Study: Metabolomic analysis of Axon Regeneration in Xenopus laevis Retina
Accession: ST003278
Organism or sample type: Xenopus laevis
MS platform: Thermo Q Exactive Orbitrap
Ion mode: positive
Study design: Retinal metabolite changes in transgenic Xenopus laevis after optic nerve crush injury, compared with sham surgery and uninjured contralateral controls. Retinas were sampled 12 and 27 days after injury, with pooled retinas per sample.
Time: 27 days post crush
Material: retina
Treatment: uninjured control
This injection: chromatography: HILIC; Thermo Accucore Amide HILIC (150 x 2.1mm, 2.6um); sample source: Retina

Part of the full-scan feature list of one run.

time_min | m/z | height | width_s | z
12.05 | 146.9800 | 2.7e5 | 6 | -
12.05 | 88.1125 | 1.7e5 | 5 | -
12.05 | 95.0607 | 1.2e5 | 4 | -
12.14 | 102.0916 | 6.2e5 | 3 | 1
12.15 | 83.0609 | 9.0e5 | 4 | 1
12.15 | 111.0918 | 5.0e5 | 5 | 1
12.15 | 75.1004 | 4.9e5 | 4 | -
12.15 | 102.1280 | 4.0e5 | 5 | 1
12.15 | 100.1124 | 4.0e5 | 5 | 1
12.15 | 88.1125 | 3.7e5 | 4 | 1
12.15 | 105.1106 | 3.7e5 | 4 | 1
12.15 | 97.0764 | 3.0e5 | 4 | -
12.15 | 95.0608 | 2.3e5 | 4 | -
12.15 | 114.1278 | 1.5e5 | 6 | 1
12.15 | 81.0453 | 1.4e5 | 4 | -
12.15 | 123.0791 | 1.0e5 | 4 | -
12.17 | 279.0927 | 1.4e6 | 6 | 1
12.17 | 352.1816 | 8.0e5 | 6 | 1
12.17 | 324.1504 | 7.0e5 | 6 | 1
12.17 | 196.2056 | 5.3e5 | 7 | 1
12.17 | 182.1900 | 4.3e5 | 7 | 1
12.17 | 273.1666 | 3.4e5 | 6 | 1
12.17 | 332.3303 | 2.8e5 | 6 | 1
12.17 | 79.9903 | 2.7e5 | 4 | -
12.17 | 298.3098 | 2.7e5 | 5 | 1
12.17 | 296.2425 | 2.3e5 | 6 | 1
12.17 | 240.1800 | 2.2e5 | 6 | 1
12.17 | 620.4352 | 2.1e5 | 7 | 1
12.17 | 256.2993 | 2.1e5 | 5 | 1
12.17 | 576.4091 | 2.1e5 | 8 | 1
12.17 | 130.1589 | 2.1e5 | 6 | -
12.17 | 282.3149 | 2.0e5 | 5 | 1
12.17 | 337.1456 | 2.0e5 | 5 | 1
12.17 | 304.2992 | 1.9e5 | 5 | 1
12.17 | 532.3830 | 1.9e5 | 8 | 1
12.17 | 336.2736 | 1.8e5 | 6 | 1
12.17 | 353.1444 | 1.8e5 | 16 | 1
12.17 | 263.0883 | 1.7e5 | 6 | 1
12.17 | 217.1043 | 1.5e5 | 5 | -
12.17 | 300.3255 | 1.4e5 | 4 | 1
12.17 | 331.2081 | 1.4e5 | 23 | -
12.17 | 664.4612 | 1.4e5 | 8 | 1
12.17 | 268.2112 | 1.3e5 | 6 | 1
12.17 | 488.3569 | 1.3e5 | 8 | 1
12.17 | 251.1847 | 1.3e5 | 6 | -
12.17 | 215.1250 | 1.2e5 | 6 | -
12.17 | 708.4875 | 1.1e5 | 7 | 1
12.17 | 167.1540 | 1.1e5 | 5 | 1
12.17 | 326.2528 | 1.1e5 | 8 | 1
12.17 | 256.1748 | 1.1e5 | 7 | 1
12.17 | 300.2009 | 1.1e5 | 7 | 1
12.17 | 305.1562 | 1.0e5 | 16 | 1
12.17 | 581.3644 | 9.8e4 | 22 | 1
12.17 | 212.1488 | 9.7e4 | 6 | -
12.17 | 474.2908 | 9.4e4 | 15 | 1
12.19 | 144.9819 | 1.0e6 | 5 | 1
12.35 | 144.9818 | 6.4e5 | 8 | -
12.35 | 88.1125 | 5.0e5 | 6 | -
12.35 | 100.1124 | 1.7e5 | 6 | -
12.35 | 103.0950 | 9.3e4 | 5 | -
12.40 | 313.1977 | 3.2e5 | 3 | -
12.40 | 255.1560 | 2.4e5 | 3 | 1
12.40 | 331.2082 | 1.5e5 | 16 | -
12.40 | 87.0921 | 1.4e5 | 3 | -
12.40 | 208.0389 | 1.2e5 | 3 | -
12.45 | 279.0927 | 1.1e6 | 6 | 1
12.45 | 273.1666 | 8.7e5 | 5 | 1
12.45 | 144.9819 | 8.7e5 | 4 | 1
12.45 | 88.1125 | 8.4e5 | 3 | 1
12.45 | 352.1816 | 8.0e5 | 5 | 1
12.45 | 105.1106 | 6.7e5 | 3 | 1
12.45 | 298.3098 | 6.6e5 | 5 | -
12.45 | 102.1280 | 6.1e5 | 3 | 1
12.45 | 75.1004 | 5.7e5 | 3 | -
12.45 | 324.1504 | 5.6e5 | 6 | 1
12.45 | 111.0919 | 5.0e5 | 4 | 1
12.45 | 79.9903 | 4.4e5 | 3 | -
12.45 | 217.1043 | 3.8e5 | 5 | 1
12.45 | 95.0608 | 3.3e5 | 3 | -
12.45 | 300.3254 | 3.2e5 | 6 | 1
12.45 | 100.1124 | 3.0e5 | 3 | -
12.45 | 97.0764 | 2.7e5 | 3 | -
12.45 | 146.1173 | 2.2e5 | 5 | -
12.45 | 263.0883 | 2.2e5 | 7 | -
12.45 | 337.1456 | 2.1e5 | 5 | 1
12.45 | 125.1073 | 2.1e5 | 6 | 1
12.45 | 296.2425 | 2.0e5 | 6 | 1
12.45 | 240.1800 | 2.0e5 | 6 | 1
12.45 | 250.2007 | 1.9e5 | 5 | 1
12.45 | 81.0453 | 1.8e5 | 3 | -
12.45 | 118.1227 | 1.7e5 | 5 | -
12.45 | 261.1303 | 1.7e5 | 6 | -
12.45 | 222.1695 | 1.6e5 | 5 | -
12.45 | 336.2736 | 1.5e5 | 6 | 1
12.45 | 212.1489 | 1.2e5 | 3 | -
12.45 | 268.2112 | 1.2e5 | 6 | -
12.45 | 123.0791 | 1.2e5 | 3 | -
12.45 | 139.1227 | 1.2e5 | 6 | 1
12.45 | 87.1003 | 1.1e5 | 3 | -
12.45 | 203.1751 | 1.1e5 | 5 | -
12.45 | 226.0117 | 1.1e5 | 3 | -
12.45 | 305.3025 | 1.1e5 | 5 | -
12.45 | 251.1847 | 1.0e5 | 6 | -
12.45 | 226.9510 | 1.0e5 | 5 | -
12.45 | 119.1179 | 9.9e4 | 5 | -
12.45 | 116.1071 | 9.9e4 | 5 | -
12.45 | 90.0918 | 9.7e4 | 4 | -
12.45 | 346.3096 | 9.6e4 | 6 | 1
12.56 | 332.3303 | 5.4e5 | 5 | 1
12.56 | 282.3149 | 4.1e5 | 4 | 1
12.56 | 256.2993 | 3.8e5 | 3 | -
12.56 | 304.2992 | 3.5e5 | 4 | -
12.56 | 167.1540 | 2.4e5 | 4 | 1
12.56 | 360.3615 | 1.7e5 | 12 | -
12.56 | 296.2941 | 1.0e5 | 4 | -
12.56 | 299.3131 | 1.0e5 | 4 | -
12.57 | 86.0969 | 1.2e6 | 4 | 1
12.57 | 113.1075 | 1.2e6 | 4 | -
12.57 | 83.0609 | 7.6e5 | 4 | 1
12.57 | 88.1125 | 4.9e5 | 4 | 1
12.57 | 105.1106 | 4.2e5 | 4 | -
12.57 | 102.1280 | 4.1e5 | 4 | 1
12.57 | 75.1004 | 3.5e5 | 4 | -
12.57 | 111.0918 | 3.2e5 | 4 | 1
12.57 | 79.9902 | 2.8e5 | 4 | -
12.57 | 215.1250 | 2.3e5 | 3 | -
12.57 | 97.0764 | 1.8e5 | 4 | -
12.57 | 255.1561 | 1.8e5 | 4 | -
12.57 | 95.0607 | 1.7e5 | 4 | -
12.57 | 74.0719 | 1.5e5 | 4 | -
12.57 | 100.1124 | 1.5e5 | 4 | 1
12.57 | 106.0459 | 1.2e5 | 4 | -
12.61 | 74.0969 | 1.2e6 | 4 | -
12.61 | 104.1071 | 6.9e5 | 6 | -
12.61 | 217.1042 | 9.8e4 | 3 | -
12.66 | 104.1071 | 3.2e5 | 4 | -
12.73 | 83.0608 | 1.0e6 | 4 | 1
12.73 | 88.1125 | 7.2e5 | 4 | -
12.73 | 79.9902 | 4.9e5 | 4 | -
12.73 | 95.0607 | 2.0e5 | 4 | -
12.73 | 87.0920 | 1.6e5 | 3 | -
12.73 | 81.0452 | 1.2e5 | 4 | -
12.73 | 106.0458 | 1.0e5 | 4 | -
12.75 | 113.1074 | 1.4e6 | 3 | 1
12.75 | 298.3097 | 1.1e6 | 3 | 1
12.75 | 332.3302 | 1.1e6 | 4 | 1
12.75 | 273.1665 | 8.6e5 | 3 | 1
12.75 | 282.3148 | 8.0e5 | 3 | 1
12.75 | 304.2990 | 7.4e5 | 3 | 1
12.75 | 256.2992 | 7.2e5 | 3 | 1
12.75 | 144.9819 | 5.9e5 | 4 | -
12.75 | 300.3253 | 5.1e5 | 3 | 1
12.75 | 167.1539 | 4.7e5 | 3 | 1
12.75 | 217.1042 | 4.2e5 | 3 | 1
12.75 | 313.1976 | 3.6e5 | 4 | 1
12.75 | 146.1173 | 3.4e5 | 3 | -
12.75 | 215.1250 | 3.2e5 | 3 | 1
12.75 | 360.3614 | 3.1e5 | 4 | 1
12.75 | 337.1455 | 3.0e5 | 4 | 1
12.75 | 146.9800 | 2.7e5 | 4 | -
12.75 | 255.1560 | 2.2e5 | 3 | 1
12.75 | 296.2940 | 2.2e5 | 3 | 1
12.75 | 261.1302 | 1.9e5 | 4 | 1
12.75 | 118.1227 | 1.9e5 | 4 | -
12.75 | 277.1133 | 1.7e5 | 4 | 1
12.75 | 153.1383 | 1.6e5 | 4 | -
12.75 | 203.1750 | 1.6e5 | 4 | -
12.75 | 312.2888 | 1.4e5 | 3 | -
12.75 | 346.3095 | 1.4e5 | 3 | 1
12.75 | 132.1017 | 1.3e5 | 3 | -
12.75 | 226.9509 | 1.2e5 | 3 | -
12.75 | 318.2914 | 1.1e5 | 4 | -
12.75 | 270.2784 | 1.1e5 | 4 | -
12.75 | 119.1179 | 1.1e5 | 3 | -
12.75 | 116.1070 | 1.0e5 | 3 | -
12.75 | 280.2992 | 9.7e4 | 4 | -
12.82 | 86.0969 | 1.3e6 | 3 | -
12.82 | 102.0916 | 1.2e6 | 3 | -
12.82 | 105.0425 | 1.0e6 | 4 | 1
12.82 | 196.2056 | 5.9e5 | 8 | 1
12.82 | 79.9903 | 1.5e5 | 3 | -
12.84 | 144.9819 | 1.2e6 | 4 | 1
12.84 | 332.3304 | 1.1e6 | 8 | 1
12.84 | 298.3099 | 1.0e6 | 4 | 1
12.84 | 83.0609 | 8.5e5 | 8 | 1
12.84 | 240.1801 | 7.1e5 | 8 | 1
12.84 | 282.3150 | 7.1e5 | 4 | 1
12.84 | 256.2993 | 6.7e5 | 4 | 1
12.84 | 304.2992 | 6.6e5 | 4 | 1
12.84 | 296.2426 | 6.5e5 | 8 | 1
12.84 | 182.1900 | 6.5e5 | 10 | 1
12.84 | 273.1666 | 6.2e5 | 4 | 1
12.84 | 308.2424 | 5.9e5 | 10 | 1
12.84 | 130.1589 | 5.4e5 | 9 | 1
12.84 | 111.0919 | 5.1e5 | 9 | 1
12.84 | 167.1540 | 4.8e5 | 4 | 1
12.84 | 250.2008 | 4.5e5 | 4 | 1
12.84 | 300.3255 | 4.3e5 | 4 | 1
12.84 | 353.1445 | 4.2e5 | 10 | 1
12.84 | 263.0883 | 3.9e5 | 9 | 1
12.84 | 251.1848 | 3.9e5 | 4 | 1
12.84 | 146.1174 | 3.8e5 | 4 | -
12.84 | 576.4092 | 3.8e5 | 13 | 1
12.84 | 336.2737 | 3.6e5 | 8 | 1
12.84 | 222.1696 | 3.5e5 | 4 | 1
12.84 | 193.1333 | 3.4e5 | 9 | 1
12.84 | 532.3831 | 3.3e5 | 13 | 1
12.84 | 360.3616 | 3.1e5 | 9 | 1
12.84 | 217.1043 | 3.1e5 | 4 | 1
12.84 | 125.1073 | 3.0e5 | 9 | 1
12.84 | 215.1251 | 2.8e5 | 4 | 1
12.84 | 118.1228 | 2.8e5 | 8 | -
12.84 | 337.1457 | 2.7e5 | 8 | 1
12.84 | 268.2113 | 2.7e5 | 4 | 1
12.84 | 278.2321 | 2.6e5 | 4 | 1
12.84 | 212.1489 | 2.4e5 | 9 | -
12.84 | 256.1749 | 2.1e5 | 10 | 1
12.84 | 139.1228 | 2.1e5 | 8 | 1
12.84 | 488.3569 | 2.1e5 | 13 | 1
12.84 | 300.2010 | 2.0e5 | 12 | 1
12.84 | 296.2942 | 1.9e5 | 4 | 1
12.84 | 344.2271 | 1.9e5 | 12 | 1
12.84 | 708.4876 | 1.9e5 | 13 | 1
12.84 | 195.1224 | 1.8e5 | 4 | -
12.84 | 388.2531 | 1.7e5 | 12 | 1
12.84 | 305.1563 | 1.7e5 | 9 | 1
12.84 | 277.1135 | 1.7e5 | 9 | 1
12.84 | 114.1108 | 1.6e5 | 8 | -
12.84 | 203.1752 | 1.6e5 | 4 | -
12.84 | 153.1384 | 1.6e5 | 9 | 1
12.84 | 354.2842 | 1.5e5 | 9 | 1
12.84 | 328.2322 | 1.4e5 | 9 | 1
12.84 | 261.1303 | 1.4e5 | 8 | 1
12.84 | 255.1562 | 1.4e5 | 4 | -
12.84 | 132.1018 | 1.3e5 | 4 | -
12.84 | 432.2793 | 1.3e5 | 13 | 1
12.84 | 119.1180 | 1.3e5 | 4 | -
12.84 | 116.1071 | 1.3e5 | 8 | -
12.84 | 312.2890 | 1.2e5 | 4 | -
12.84 | 233.1744 | 1.2e5 | 4 | -
12.84 | 346.3097 | 1.1e5 | 4 | 1
12.84 | 444.3309 | 1.1e5 | 10 | 1
12.84 | 752.5138 | 1.1e5 | 14 | 1
12.84 | 322.1348 | 1.1e5 | 4 | -
12.84 | 350.1661 | 1.1e5 | 9 | 1
12.84 | 277.0772 | 1.0e5 | 9 | -
12.84 | 350.3258 | 1.0e5 | 4 | 1
12.84 | 291.2159 | 1.0e5 | 9 | -
12.84 | 318.2915 | 9.6e4 | 4 | -
12.84 | 158.1537 | 9.5e4 | 4 | -
12.84 | 387.0863 | 9.3e4 | 9 | 1
12.84 | 270.2786 | 9.3e4 | 4 | -
12.85 | 620.4353 | 3.8e5 | 13 | 1
12.85 | 664.4614 | 2.8e5 | 13 | 1
12.85 | 331.2082 | 2.5e5 | 13 | 1
12.85 | 326.2529 | 1.9e5 | 13 | 1
12.85 | 349.1824 | 1.7e5 | 9 | 1
12.85 | 474.2909 | 1.6e5 | 8 | 1
12.85 | 493.3124 | 1.5e5 | 8 | -
12.85 | 581.3645 | 1.5e5 | 13 | 1
12.85 | 537.3385 | 1.4e5 | 8 | 1
12.85 | 625.3907 | 1.3e5 | 8 | 1
12.85 | 460.2752 | 1.2e5 | 8 | 1
12.85 | 516.3885 | 1.2e5 | 7 | 1
12.85 | 560.4146 | 1.1e5 | 8 | 1
12.85 | 372.2583 | 1.0e5 | 7 | -
12.85 | 604.4406 | 1.0e5 | 5 | 1
12.85 | 472.3623 | 9.7e4 | 10 | 1
12.85 | 476.3054 | 9.3e4 | 13 | 1
12.89 | 102.1280 | 1.1e6 | 4 | 1
12.89 | 75.1004 | 1.1e6 | 4 | -
12.89 | 105.1106 | 8.9e5 | 4 | -
12.89 | 100.1124 | 6.8e5 | 6 | 1
12.89 | 95.0608 | 3.2e5 | 4 | -
12.89 | 114.1279 | 3.0e5 | 9 | -
12.89 | 97.0764 | 2.8e5 | 4 | -
12.89 | 81.0453 | 2.5e5 | 4 | -
12.89 | 87.1003 | 2.0e5 | 4 | -
12.89 | 103.0951 | 1.9e5 | 5 | -
12.89 | 123.0792 | 1.8e5 | 4 | -
12.89 | 90.0918 | 1.2e5 | 4 | -
12.89 | 278.0667 | 9.7e4 | 6 | 2
12.94 | 104.1072 | 1.4e6 | 4 | -
13.04 | 113.1074 | 5.3e5 | 7 | -
13.06 | 393.2082 | 1.3e5 | 13 | 1
13.06 | 437.2344 | 1.0e5 | 13 | 1
13.13 | 113.1074 | 1.3e6 | 6 | -
13.13 | 324.1503 | 1.1e6 | 5 | 1
13.13 | 144.9819 | 1.1e6 | 6 | 1
13.13 | 332.3302 | 8.5e5 | 6 | -
13.13 | 298.3097 | 8.1e5 | 7 | 1
13.13 | 86.0968 | 7.5e5 | 4 | 1
13.13 | 282.3148 | 6.1e5 | 7 | 1
13.13 | 102.0915 | 6.1e5 | 4 | 1
13.13 | 304.2991 | 5.2e5 | 6 | 1
13.13 | 256.2992 | 5.0e5 | 6 | 1
13.13 | 167.1540 | 4.3e5 | 6 | 1
13.13 | 273.1665 | 4.2e5 | 6 | 1
13.13 | 240.1799 | 4.0e5 | 5 | 1
13.13 | 300.3253 | 3.8e5 | 6 | 1
13.13 | 146.1173 | 3.3e5 | 6 | -
13.13 | 88.1125 | 2.8e5 | 4 | -
13.13 | 193.1332 | 2.5e5 | 4 | 1
13.13 | 217.1042 | 2.3e5 | 6 | 1
13.13 | 336.2734 | 2.2e5 | 5 | 1
13.13 | 296.2940 | 1.8e5 | 6 | 1
13.13 | 215.1249 | 1.8e5 | 6 | -
13.13 | 153.1383 | 1.7e5 | 6 | -
13.13 | 277.1133 | 1.7e5 | 6 | 1
13.13 | 118.1227 | 1.7e5 | 6 | -
13.13 | 337.1454 | 1.6e5 | 6 | -
13.13 | 203.1750 | 1.5e5 | 6 | -
13.13 | 132.1018 | 1.5e5 | 6 | -
13.13 | 251.1847 | 1.3e5 | 4 | 1
13.13 | 346.3095 | 1.1e5 | 6 | 1
13.13 | 119.1179 | 9.9e4 | 6 | -
13.13 | 312.2888 | 9.8e4 | 7 | 1
13.13 | 116.1071 | 9.8e4 | 6 | -
13.13 | 328.2320 | 9.6e4 | 5 | -
13.15 | 100.1123 | 1.4e5 | 13 | -
13.17 | 105.0425 | 6.3e5 | 7 | -
13.17 | 79.9902 | 1.2e5 | 7 | -
13.25 | 74.0969 | 6.6e5 | 4 | -
13.27 | 86.0969 | 9.6e5 | 9 | -
13.29 | 105.0426 | 1.2e6 | 4 | -
13.29 | 285.3339 | 9.3e5 | 4 | -
13.29 | 279.0928 | 8.7e5 | 4 | 1
13.29 | 105.1106 | 8.0e5 | 4 | 1
13.29 | 113.1075 | 7.4e5 | 3 | -
13.29 | 282.3150 | 6.1e5 | 4 | -
13.29 | 102.1280 | 5.5e5 | 6 | -
13.29 | 167.1541 | 3.5e5 | 4 | -
13.29 | 146.1174 | 3.2e5 | 4 | 1
13.29 | 87.1003 | 2.0e5 | 4 | -
13.29 | 217.1043 | 1.8e5 | 3 | -
13.29 | 215.1251 | 1.5e5 | 4 | -
13.29 | 100.1125 | 1.5e5 | 3 | -
13.29 | 95.0608 | 1.3e5 | 6 | -
13.29 | 277.1136 | 1.3e5 | 4 | -
13.29 | 103.0950 | 1.1e5 | 4 | -
13.29 | 203.1751 | 1.1e5 | 4 | -
13.29 | 97.0764 | 9.6e4 | 4 | -
13.38 | 74.0971 | 5.4e5 | 5 | 1
13.41 | 352.1816 | 1.4e6 | 4 | 1
13.41 | 279.0927 | 1.4e6 | 4 | 1
13.41 | 298.3098 | 1.3e6 | 4 | 1
13.41 | 113.1075 | 1.2e6 | 4 | 1
13.41 | 332.3304 | 1.2e6 | 4 | 1
13.41 | 105.1106 | 9.7e5 | 4 | 1
13.41 | 282.3149 | 9.7e5 | 4 | 1
13.41 | 83.0609 | 9.1e5 | 4 | 1
13.41 | 304.2992 | 8.3e5 | 4 | 1
13.41 | 273.1666 | 7.4e5 | 4 | 1
13.41 | 256.2993 | 7.1e5 | 4 | 1
13.41 | 324.1504 | 7.0e5 | 4 | 1
13.41 | 102.1280 | 5.9e5 | 4 | 1
13.41 | 300.3254 | 5.6e5 | 4 | 1
13.41 | 167.1540 | 5.4e5 | 4 | 1
13.41 | 146.1173 | 5.2e5 | 4 | 1
13.41 | 79.9902 | 5.1e5 | 4 | -
13.41 | 75.1004 | 4.4e5 | 4 | -
13.41 | 263.0883 | 3.9e5 | 4 | 1
13.41 | 353.1445 | 3.6e5 | 4 | 1
13.41 | 217.1043 | 3.4e5 | 4 | 1
13.41 | 360.3616 | 3.2e5 | 4 | 1
13.41 | 132.1018 | 3.1e5 | 4 | 1
13.41 | 296.2942 | 3.0e5 | 4 | 1
13.41 | 215.1250 | 2.8e5 | 4 | 1
13.41 | 111.0918 | 2.5e5 | 4 | 1
13.41 | 313.1977 | 2.5e5 | 4 | 1
13.41 | 118.1227 | 2.5e5 | 4 | 1
13.41 | 130.1589 | 2.5e5 | 4 | 1
13.41 | 87.1002 | 2.2e5 | 4 | -
13.41 | 125.1073 | 2.2e5 | 4 | 1
13.41 | 277.1135 | 2.0e5 | 4 | 1
13.41 | 153.1384 | 1.9e5 | 4 | -
13.41 | 331.2083 | 1.8e5 | 4 | 1
13.41 | 139.1227 | 1.8e5 | 4 | -
13.41 | 240.1800 | 1.8e5 | 4 | 1
13.41 | 95.0608 | 1.7e5 | 4 | -
13.41 | 346.3096 | 1.7e5 | 4 | 1
13.41 | 296.2425 | 1.7e5 | 4 | 1
13.41 | 312.2889 | 1.7e5 | 4 | 1
13.41 | 337.1456 | 1.7e5 | 4 | 1
13.41 | 100.1124 | 1.7e5 | 4 | -
13.41 | 255.1561 | 1.6e5 | 4 | 1
13.41 | 182.1900 | 1.6e5 | 4 | -
13.41 | 116.1071 | 1.6e5 | 4 | -
13.41 | 203.1751 | 1.5e5 | 4 | 1
13.41 | 261.1303 | 1.5e5 | 4 | 1
13.41 | 193.1333 | 1.4e5 | 4 | 1
13.41 | 305.1563 | 1.3e5 | 4 | 1
13.41 | 270.2786 | 1.3e5 | 4 | 1
13.41 | 308.2424 | 1.3e5 | 4 | -
13.41 | 280.2993 | 1.2e5 | 4 | 1
13.41 | 103.0950 | 1.2e5 | 4 | -
13.41 | 155.1442 | 1.2e5 | 4 | -
13.41 | 126.1277 | 1.1e5 | 4 | -
13.41 | 119.1180 | 1.1e5 | 4 | -
13.41 | 336.2736 | 1.0e5 | 4 | 1
